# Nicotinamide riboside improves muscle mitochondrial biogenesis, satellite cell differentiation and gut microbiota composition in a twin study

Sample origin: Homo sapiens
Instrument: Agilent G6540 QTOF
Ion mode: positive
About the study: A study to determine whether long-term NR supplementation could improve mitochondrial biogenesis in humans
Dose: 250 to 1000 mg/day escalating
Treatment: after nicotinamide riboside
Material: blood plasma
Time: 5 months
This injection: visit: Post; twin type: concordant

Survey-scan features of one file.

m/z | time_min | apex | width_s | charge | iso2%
594.160 | 3.58 | 8.4e2 | 4 | 1 | -
990.098 | 3.58 | 7.1e2 | 7 | - | -
290.106 | 3.58 | 6.5e2 | 6 | - | -
396.646 | 3.58 | 6.2e2 | 13 | - | -
994.093 | 3.58 | 6.1e2 | 9 | - | -
262.252 | 3.58 | 5.5e2 | 18 | - | -
504.206 | 3.58 | 5.3e2 | 4 | - | -
385.347 | 3.58 | 5.1e2 | 4 | - | -
996.097 | 3.58 | 4.7e2 | 5 | - | -
978.119 | 3.58 | 4.3e2 | 8 | - | -
300.202 | 3.58 | 4.0e2 | 12 | - | -
376.297 | 3.59 | 1.8e3 | 10 | - | -
227.174 | 3.59 | 1.3e3 | 9 | - | -
758.570 | 3.59 | 9.1e2 | 8 | 1 | -
246.785 | 3.59 | 8.8e2 | 6 | - | -
190.822 | 3.59 | 8.6e2 | 13 | - | -
195.185 | 3.59 | 7.7e2 | 18 | - | -
547.398 | 3.59 | 6.9e2 | 7 | - | -
819.711 | 3.59 | 6.6e2 | 11 | - | -
369.384 | 3.59 | 5.6e2 | 6 | - | -
242.222 | 3.59 | 5.6e2 | 5 | - | -
174.095 | 3.59 | 5.1e2 | 7 | - | -
618.444 | 3.59 | 4.9e2 | 13 | - | -
290.906 | 3.59 | 4.6e2 | 5 | - | -
542.510 | 3.59 | 4.4e2 | 5 | - | -
239.083 | 3.59 | 4.3e2 | 5 | - | -
525.139 | 3.59 | 4.0e2 | 5 | - | -
273.735 | 3.59 | 3.9e2 | 10 | - | -
768.307 | 3.59 | 3.9e2 | 6 | - | -
227.169 | 3.60 | 1.0e3 | 5 | - | -
213.197 | 3.60 | 6.4e2 | 4 | - | -
139.049 | 3.60 | 5.8e2 | 5 | - | -
672.525 | 3.60 | 4.7e2 | 13 | - | -
244.191 | 3.61 | 1.1e3 | 15 | - | -
181.133 | 3.61 | 7.5e2 | 7 | - | -
675.675 | 3.61 | 6.4e2 | 6 | 1 | -
522.352 | 3.61 | 6.2e2 | 11 | - | -
796.784 | 3.61 | 5.3e2 | 13 | - | -
384.387 | 3.61 | 5.3e2 | 7 | - | -
279.031 | 3.61 | 5.1e2 | 7 | - | -
615.088 | 3.61 | 5.1e2 | 9 | - | -
308.113 | 3.61 | 4.5e2 | 5 | - | -
381.169 | 3.61 | 4.1e2 | 5 | - | -
863.564 | 3.61 | 3.8e2 | 8 | - | -
817.713 | 3.62 | 8.7e2 | 6 | - | -
299.137 | 3.62 | 8.7e2 | 5 | - | -
322.714 | 3.62 | 8.1e2 | 7 | - | -
364.142 | 3.62 | 6.5e2 | 8 | - | -
346.131 | 3.62 | 5.5e2 | 15 | - | -
815.714 | 3.62 | 5.4e2 | 9 | - | -
347.313 | 3.62 | 5.3e2 | 10 | - | -
279.029 | 3.62 | 5.2e2 | 10 | - | -
109.076 | 3.62 | 5.0e2 | 12 | - | -
119.089 | 3.62 | 4.9e2 | 13 | - | -
310.138 | 3.62 | 4.7e2 | 5 | - | -
281.000 | 3.62 | 4.3e2 | 8 | - | -
976.130 | 3.62 | 3.8e2 | 7 | - | -
483.408 | 3.63 | 1.4e3 | 46 | - | -
428.335 | 3.63 | 7.3e2 | 33 | - | -
375.100 | 3.63 | 7.2e2 | 4 | - | -
243.133 | 3.63 | 5.0e2 | 9 | - | -
172.851 | 3.63 | 4.4e2 | 15 | - | -
372.270 | 3.63 | 4.4e2 | 10 | - | -
141.103 | 3.63 | 4.0e2 | 4 | - | -
196.023 | 3.64 | 1.4e3 | 7 | - | -
395.356 | 3.64 | 1.1e3 | 53 | - | -
320.717 | 3.64 | 8.8e2 | 16 | - | -
644.494 | 3.64 | 8.1e2 | 35 | - | -
244.786 | 3.64 | 8.0e2 | 10 | - | -
203.063 | 3.64 | 7.5e2 | 3 | - | -
272.234 | 3.64 | 6.2e2 | 15 | - | -
170.854 | 3.64 | 5.5e2 | 10 | - | -
305.046 | 3.64 | 5.5e2 | 9 | - | -
760.581 | 3.64 | 4.3e2 | 12 | - | -
842.637 | 3.64 | 4.1e2 | 15 | - | -
383.384 | 3.65 | 2.0e3 | 9 | - | -
707.486 | 3.65 | 6.6e2 | 6 | - | -
275.734 | 3.65 | 5.1e2 | 8 | - | -
171.148 | 3.65 | 4.9e2 | 6 | - | -
392.651 | 3.65 | 4.7e2 | 12 | - | -
133.076 | 3.65 | 4.0e2 | 7 | - | -
375.097 | 3.66 | 7.5e2 | 7 | - | -
453.397 | 3.66 | 6.9e2 | 17 | - | -
256.174 | 3.66 | 4.4e2 | 7 | - | -
424.363 | 3.67 | 2.3e3 | 65 | - | -
122.081 | 3.67 | 1.2e3 | 11 | - | -
136.112 | 3.67 | 1.1e3 | 17 | - | -
318.719 | 3.67 | 7.6e2 | 15 | - | -
628.498 | 3.67 | 7.1e2 | 30 | - | -
402.097 | 3.67 | 6.3e2 | 10 | - | -
794.787 | 3.67 | 5.6e2 | 10 | - | -
798.777 | 3.67 | 5.2e2 | 11 | - | -
428.384 | 3.67 | 5.0e2 | 12 | - | -
350.109 | 3.67 | 4.7e2 | 7 | - | -
454.604 | 3.67 | 4.6e2 | 6 | - | -
385.350 | 3.67 | 4.5e2 | 10 | - | -
604.466 | 3.67 | 4.0e2 | 7 | - | -
352.325 | 3.67 | 3.9e2 | 8 | - | -
131.118 | 3.68 | 1.7e3 | 5 | - | -
226.181 | 3.68 | 8.8e2 | 18 | - | -
273.047 | 3.68 | 8.3e2 | 4 | - | -
158.154 | 3.68 | 7.6e2 | 17 | - | -
283.176 | 3.68 | 4.6e2 | 13 | - | -
346.070 | 3.68 | 4.4e2 | 7 | - | -
273.050 | 3.69 | 1.4e3 | 5 | - | -
454.374 | 3.69 | 6.3e2 | 5 | - | -
513.415 | 3.69 | 6.3e2 | 11 | - | -
446.137 | 3.69 | 4.7e2 | 8 | - | -
398.374 | 3.69 | 4.6e2 | 6 | - | -
528.426 | 3.69 | 4.1e2 | 8 | - | -
614.483 | 3.70 | 1.5e3 | 43 | - | -
237.233 | 3.70 | 7.7e2 | 3 | - | -
114.091 | 3.70 | 6.4e2 | 10 | - | -
203.065 | 3.71 | 6.9e2 | 6 | - | -
601.471 | 3.71 | 6.0e2 | 31 | - | -
181.136 | 3.71 | 5.6e2 | 4 | - | -
350.112 | 3.71 | 5.2e2 | 10 | - | -
440.380 | 3.71 | 4.1e2 | 19 | - | -
211.141 | 3.71 | 4.0e2 | 6 | - | -
281.092 | 3.71 | 3.9e2 | 11 | - | -
212.143 | 3.72 | 1.1e3 | 35 | - | -
234.220 | 3.72 | 6.9e2 | 20 | - | -
114.065 | 3.72 | 6.1e2 | 15 | - | -
541.448 | 3.72 | 5.7e2 | 20 | - | -
251.156 | 3.72 | 4.9e2 | 6 | - | -
615.486 | 3.73 | 8.0e2 | 8 | - | -
498.400 | 3.73 | 5.4e2 | 4 | - | -
213.196 | 3.73 | 4.4e2 | 7 | - | -
312.160 | 3.73 | 4.2e2 | 6 | - | -
142.096 | 3.73 | 4.1e2 | 14 | - | -
222.113 | 3.73 | 4.0e2 | 12 | - | -
168.120 | 3.73 | 3.8e2 | 8 | - | -
663.454 | 3.75 | 1.9e3 | 32 | - | -
380.337 | 3.75 | 1.7e3 | 43 | - | -
584.473 | 3.75 | 1.1e3 | 21 | 1 | -
409.371 | 3.75 | 9.1e2 | 20 | - | -
513.420 | 3.75 | 6.8e2 | 46 | - | -
351.329 | 3.75 | 6.1e2 | 12 | - | -
229.198 | 3.75 | 6.0e2 | 8 | - | -
288.226 | 3.75 | 5.3e2 | 9 | - | -
251.185 | 3.75 | 4.6e2 | 4 | - | -
377.326 | 3.76 | 1.1e3 | 35 | - | -
707.491 | 3.76 | 8.8e2 | 16 | 1 | -
122.095 | 3.76 | 8.2e2 | 21 | - | -
322.286 | 3.76 | 6.2e2 | 9 | - | -
257.222 | 3.76 | 5.5e2 | 5 | - | -
496.420 | 3.77 | 1.9e3 | 51 | - | -
286.129 | 3.77 | 1.9e3 | 6 | - | -
351.332 | 3.77 | 5.5e2 | 12 | - | -
688.520 | 3.77 | 4.9e2 | 23 | - | -
280.238 | 3.77 | 4.6e2 | 6 | - | -
122.053 | 3.78 | 5.6e2 | 6 | - | -
156.113 | 3.78 | 5.2e2 | 10 | - | -
422.305 | 3.78 | 4.5e2 | 18 | - | -
147.048 | 3.79 | 1.3e3 | 5 | - | -
202.918 | 3.79 | 5.9e2 | 6 | - | -
164.074 | 3.80 | 2.3e3 | 6 | - | -
358.093 | 3.80 | 5.3e2 | 21 | - | -
59.061 | 3.80 | 4.8e2 | 3 | - | -
557.446 | 3.81 | 5.8e2 | 24 | - | -
210.159 | 3.81 | 5.2e2 | 13 | - | -
213.141 | 3.81 | 4.4e2 | 15 | - | -
629.502 | 3.81 | 4.1e2 | 13 | - | -
199.129 | 3.82 | 9.0e2 | 10 | - | -
312.326 | 3.82 | 8.5e2 | 19 | - | -
363.310 | 3.82 | 7.3e2 | 13 | - | -
319.283 | 3.82 | 6.4e2 | 15 | - | -
378.327 | 3.83 | 7.3e2 | 4 | - | -
527.434 | 3.84 | 1.2e3 | 60 | - | -
601.477 | 3.84 | 4.8e2 | 7 | - | -
556.442 | 3.85 | 1.6e3 | 69 | - | -
166.085 | 3.85 | 9.6e2 | 5 | - | -
381.341 | 3.85 | 5.3e2 | 40 | - | -
98.919 | 3.85 | 4.8e2 | 26 | - | -
96.922 | 3.86 | 7.3e2 | 23 | - | -
540.447 | 3.87 | 1.6e3 | 45 | - | -
282.279 | 3.87 | 6.5e2 | 32 | - | -
133.076 | 3.87 | 6.3e2 | 4 | - | -
193.141 | 3.87 | 5.3e2 | 23 | - | -
184.054 | 3.87 | 4.9e2 | 4 | - | -
365.345 | 3.87 | 4.5e2 | 21 | - | -
257.221 | 3.87 | 4.1e2 | 4 | - | -
172.851 | 3.87 | 4.1e2 | 8 | - | -
188.139 | 3.88 | 1.2e3 | 6 | - | -
155.117 | 3.88 | 4.8e2 | 12 | - | -
336.310 | 3.89 | 9.9e2 | 7 | - | -
226.179 | 3.89 | 7.4e2 | 3 | - | -
251.184 | 3.89 | 5.0e2 | 12 | - | -
223.217 | 3.89 | 4.3e2 | 17 | - | -
208.169 | 3.89 | 4.3e2 | 15 | - | -
89.060 | 3.89 | 4.2e2 | 5 | - | -
344.227 | 3.89 | 4.1e2 | 22 | - | -
702.535 | 3.90 | 6.2e2 | 37 | - | -
454.373 | 3.90 | 4.9e2 | 13 | - | -
153.138 | 3.90 | 4.6e2 | 11 | - | -
659.514 | 3.90 | 4.4e2 | 26 | - | -
466.289 | 3.90 | 3.8e2 | 4 | - | -
227.169 | 3.91 | 1.1e3 | 4 | - | -
333.299 | 3.91 | 7.9e2 | 11 | - | -
122.056 | 3.91 | 6.9e2 | 4 | - | -
156.114 | 3.91 | 6.1e2 | 5 | - | -
199.132 | 3.91 | 5.9e2 | 6 | - | -
200.128 | 3.92 | 8.4e2 | 8 | - | -
166.083 | 3.92 | 7.9e2 | 5 | - | -
243.207 | 3.92 | 5.0e2 | 17 | - | -
243.134 | 3.92 | 4.7e2 | 6 | - | -
672.527 | 3.92 | 4.1e2 | 9 | - | -
308.294 | 3.93 | 1.4e3 | 32 | - | -
497.424 | 3.93 | 7.3e2 | 13 | - | -
114.066 | 3.93 | 7.2e2 | 7 | - | -
288.290 | 3.94 | 1.9e3 | 53 | 1 | -
439.382 | 3.94 | 1.4e3 | 34 | - | -
336.315 | 3.94 | 8.8e2 | 23 | - | -
428.338 | 3.94 | 8.7e2 | 7 | 1 | -
131.162 | 3.94 | 6.3e2 | 29 | - | -
281.090 | 3.94 | 5.6e2 | 8 | - | -
428.383 | 3.94 | 5.6e2 | 9 | - | -
429.245 | 3.94 | 4.7e2 | 9 | - | -
378.326 | 3.95 | 8.7e2 | 8 | 1 | -
391.340 | 3.95 | 5.0e2 | 15 | - | -
81.987 | 3.95 | 4.9e2 | 5 | - | -
141.065 | 3.95 | 4.4e2 | 10 | - | -
364.308 | 3.95 | 4.1e2 | 8 | - | -
148.111 | 3.95 | 4.0e2 | 10 | - | -
266.222 | 3.96 | 1.0e3 | 27 | - | -
538.538 | 3.96 | 6.4e2 | 9 | - | -
210.160 | 3.96 | 5.1e2 | 6 | - | -
115.086 | 3.96 | 4.9e2 | 13 | - | -
171.148 | 3.96 | 4.5e2 | 8 | - | -
208.131 | 3.96 | 4.2e2 | 6 | - | -
284.295 | 3.97 | 2.2e3 | 62 | - | -
658.510 | 3.97 | 8.7e2 | 42 | - | -
114.056 | 3.97 | 8.6e2 | 8 | - | -
209.199 | 3.97 | 4.8e2 | 4 | - | -
347.310 | 3.97 | 4.5e2 | 5 | - | -
223.215 | 3.97 | 4.4e2 | 6 | - | -
257.224 | 3.97 | 4.0e2 | 9 | - | -
350.326 | 3.98 | 2.1e3 | 67 | - | -
122.061 | 3.98 | 1.2e3 | 4 | - | -
537.535 | 3.98 | 9.1e2 | 24 | - | -
316.321 | 3.98 | 7.2e2 | 18 | - | -
300.200 | 3.98 | 5.9e2 | 15 | - | -
358.089 | 3.98 | 5.8e2 | 6 | - | -
234.222 | 3.98 | 5.1e2 | 20 | - | -
122.081 | 3.98 | 5.0e2 | 6 | - | -
408.368 | 3.99 | 2.1e3 | 71 | - | -
227.174 | 3.99 | 1.4e3 | 22 | - | -
571.461 | 3.99 | 9.0e2 | 36 | - | -
396.357 | 3.99 | 4.8e2 | 10 | - | -
59.060 | 3.99 | 4.7e2 | 18 | - | -
378.332 | 3.99 | 4.3e2 | 4 | - | -
732.544 | 3.99 | 4.3e2 | 4 | - | -
234.095 | 3.99 | 4.2e2 | 8 | - | -
244.263 | 3.99 | 4.1e2 | 6 | - | -
251.155 | 3.99 | 3.9e2 | 9 | - | -
584.472 | 4.00 | 1.0e3 | 42 | - | -
239.150 | 4.00 | 8.6e2 | 22 | - | -
262.253 | 4.00 | 5.4e2 | 5 | - | -
392.288 | 4.00 | 4.7e2 | 12 | - | -
159.112 | 4.00 | 4.5e2 | 7 | - | -
664.456 | 4.01 | 9.4e2 | 11 | - | -
276.196 | 4.01 | 7.8e2 | 25 | - | -
142.097 | 4.01 | 4.7e2 | 6 | - | -
290.286 | 4.01 | 3.9e2 | 15 | - | -
195.183 | 4.02 | 6.6e2 | 3 | - | -
672.525 | 4.02 | 5.4e2 | 9 | - | -
126.110 | 4.02 | 4.2e2 | 10 | - | -
243.206 | 4.03 | 5.6e2 | 5 | - | -
570.458 | 4.04 | 2.2e3 | 48 | - | -
280.239 | 4.04 | 5.9e2 | 12 | - | -
193.145 | 4.04 | 5.2e2 | 12 | - | -
422.350 | 4.04 | 4.7e2 | 6 | - | -
157.170 | 4.04 | 3.9e2 | 9 | - | -
192.139 | 4.05 | 2.1e3 | 51 | - | -
391.342 | 4.06 | 5.6e2 | 9 | - | -
688.528 | 4.06 | 4.3e2 | 10 | - | -
140.068 | 4.07 | 2.2e3 | 6 | - | -
257.148 | 4.07 | 7.3e2 | 3 | - | -
213.196 | 4.07 | 4.7e2 | 12 | - | -
157.097 | 4.07 | 4.7e2 | 2 | - | -
453.398 | 4.08 | 8.1e2 | 19 | - | -
158.041 | 4.08 | 5.6e2 | 2 | - | -
181.170 | 4.08 | 5.3e2 | 20 | - | -
111.091 | 4.08 | 4.6e2 | 10 | - | -
347.317 | 4.08 | 4.5e2 | 13 | - | -
301.249 | 4.09 | 8.7e2 | 5 | - | -
179.005 | 4.09 | 8.0e2 | 5 | - | -
615.486 | 4.09 | 7.0e2 | 12 | - | -
195.187 | 4.09 | 6.2e2 | 6 | - | -
214.180 | 4.09 | 4.1e2 | 9 | - | -
174.124 | 4.10 | 1.1e3 | 6 | - | -
227.155 | 4.10 | 7.0e2 | 4 | - | -
601.471 | 4.10 | 4.9e2 | 22 | - | -
157.133 | 4.11 | 7.0e2 | 6 | - | -
541.451 | 4.11 | 6.6e2 | 20 | - | -
251.185 | 4.11 | 6.1e2 | 16 | - | -
257.223 | 4.11 | 4.6e2 | 4 | - | -
143.118 | 4.12 | 1.0e3 | 18 | - | -
242.223 | 4.12 | 6.8e2 | 30 | - | -
222.114 | 4.12 | 6.5e2 | 8 | - | -
145.985 | 4.12 | 6.3e2 | 9 | - | -
89.059 | 4.12 | 5.6e2 | 4 | - | -
199.179 | 4.12 | 4.4e2 | 9 | - | -
193.142 | 4.13 | 5.8e2 | 18 | - | -
300.206 | 4.13 | 4.9e2 | 4 | - | -
359.122 | 4.13 | 4.7e2 | 4 | - | -
469.392 | 4.14 | 7.2e2 | 26 | - | -
122.054 | 4.14 | 6.9e2 | 9 | - | -
688.521 | 4.14 | 4.6e2 | 9 | - | -
250.178 | 4.14 | 3.8e2 | 6 | - | -
679.511 | 4.15 | 1.1e3 | 11 | 1 | -
557.439 | 4.15 | 4.8e2 | 7 | - | -
319.283 | 4.15 | 4.3e2 | 16 | - | -
152.070 | 4.15 | 4.0e2 | 10 | - | -
196.125 | 4.15 | 3.9e2 | 6 | - | -
139.123 | 4.16 | 1.6e3 | 26 | - | -
98.919 | 4.16 | 5.8e2 | 2 | - | -
243.207 | 4.16 | 5.4e2 | 9 | - | -
171.150 | 4.16 | 4.3e2 | 4 | - | -
175.072 | 4.17 | 1.4e3 | 5 | - | -
212.145 | 4.17 | 1.2e3 | 21 | - | -
322.286 | 4.17 | 6.8e2 | 21 | - | -
382.379 | 4.17 | 5.6e2 | 10 | - | -
226.183 | 4.17 | 5.6e2 | 11 | - | -
111.055 | 4.17 | 5.0e2 | 6 | - | -
659.509 | 4.17 | 4.0e2 | 9 | - | -
90.935 | 4.17 | 4.0e2 | 5 | - | -
199.130 | 4.18 | 6.9e2 | 18 | - | -
391.343 | 4.18 | 5.6e2 | 7 | - | -
299.137 | 4.18 | 5.6e2 | 8 | - | -
272.234 | 4.18 | 4.5e2 | 5 | - | -
226.159 | 4.19 | 1.2e3 | 61 | - | -
600.467 | 4.19 | 8.3e2 | 31 | - | -
198.161 | 4.19 | 4.3e2 | 6 | - | -
440.383 | 4.19 | 4.1e2 | 6 | - | -
224.176 | 4.20 | 5.0e2 | 9 | - | -
724.508 | 4.20 | 4.5e2 | 4 | - | -
428.339 | 4.22 | 6.9e2 | 9 | - | -
496.341 | 4.22 | 5.6e2 | 22 | - | -
171.147 | 4.22 | 5.4e2 | 4 | - | -
266.106 | 4.22 | 4.8e2 | 6 | - | -
354.336 | 4.22 | 4.2e2 | 6 | - | -
392.245 | 4.22 | 4.0e2 | 7 | - | -
149.060 | 4.23 | 1.9e3 | 4 | - | -
227.174 | 4.23 | 1.2e3 | 20 | - | -
103.054 | 4.23 | 9.4e2 | 4 | - | -
312.156 | 4.23 | 8.9e2 | 4 | - | -
600.471 | 4.23 | 8.0e2 | 4 | - | -
126.066 | 4.23 | 7.9e2 | 3 | - | -
496.336 | 4.23 | 5.3e2 | 10 | - | -
454.372 | 4.23 | 5.3e2 | 10 | - | -
364.341 | 4.24 | 1.7e3 | 49 | - | -
258.109 | 4.24 | 1.2e3 | 4 | - | -
828.532 | 4.24 | 6.7e2 | 5 | 1 | -
226.191 | 4.24 | 6.0e2 | 2 | - | -
181.133 | 4.24 | 5.9e2 | 4 | - | -
226.024 | 4.24 | 5.7e2 | 3 | - | -
155.118 | 4.24 | 4.3e2 | 30 | - | -
138.092 | 4.24 | 4.3e2 | 8 | - | -
356.075 | 4.24 | 3.8e2 | 6 | - | -
246.109 | 4.25 | 8.8e2 | 4 | - | -
312.325 | 4.25 | 8.8e2 | 21 | - | -
378.323 | 4.25 | 7.4e2 | 5 | - | -
312.228 | 4.25 | 7.0e2 | 5 | - | -
139.050 | 4.25 | 5.5e2 | 8 | - | -
435.179 | 4.25 | 4.7e2 | 14 | - | -
473.138 | 4.25 | 4.3e2 | 5 | - | -
565.566 | 4.26 | 6.0e2 | 35 | - | -
541.449 | 4.26 | 5.0e2 | 25 | - | -
198.158 | 4.26 | 4.6e2 | 8 | - | -
628.500 | 4.27 | 5.2e2 | 13 | - | -
285.300 | 4.28 | 5.6e2 | 4 | - | -
256.175 | 4.28 | 4.6e2 | 36 | - | -
365.349 | 4.28 | 4.3e2 | 6 | - | -
272.232 | 4.28 | 4.2e2 | 6 | - | -
196.147 | 4.30 | 7.2e2 | 3 | - | -
378.328 | 4.30 | 6.0e2 | 17 | - | -
237.167 | 4.30 | 5.1e2 | 12 | - | -
385.350 | 4.30 | 4.7e2 | 16 | - | -
283.175 | 4.30 | 4.1e2 | 7 | - | -
794.549 | 4.31 | 1.3e3 | 4 | 1 | -
141.102 | 4.31 | 6.2e2 | 15 | - | -
469.434 | 4.31 | 6.1e2 | 4 | - | -
89.060 | 4.31 | 4.9e2 | 18 | - | -
364.142 | 4.31 | 4.0e2 | 7 | - | -
337.143 | 4.32 | 1.6e3 | 10 | 1 | -
394.164 | 4.32 | 6.9e2 | 6 | - | -
223.154 | 4.32 | 6.6e2 | 5 | - | -
513.418 | 4.32 | 6.5e2 | 24 | - | -
391.339 | 4.32 | 6.2e2 | 10 | - | -
170.128 | 4.32 | 6.1e2 | 7 | - | -
266.104 | 4.33 | 5.5e2 | 5 | - | -
224.096 | 4.33 | 4.8e2 | 7 | - | -
197.129 | 4.33 | 4.7e2 | 6 | - | -
363.311 | 4.33 | 4.5e2 | 20 | - | -
202.119 | 4.34 | 9.9e2 | 7 | - | -
325.200 | 4.34 | 4.6e2 | 11 | - | -
386.125 | 4.34 | 4.4e2 | 10 | - | -
310.133 | 4.34 | 4.3e2 | 6 | - | -
249.061 | 4.35 | 2.3e3 | 4 | - | -
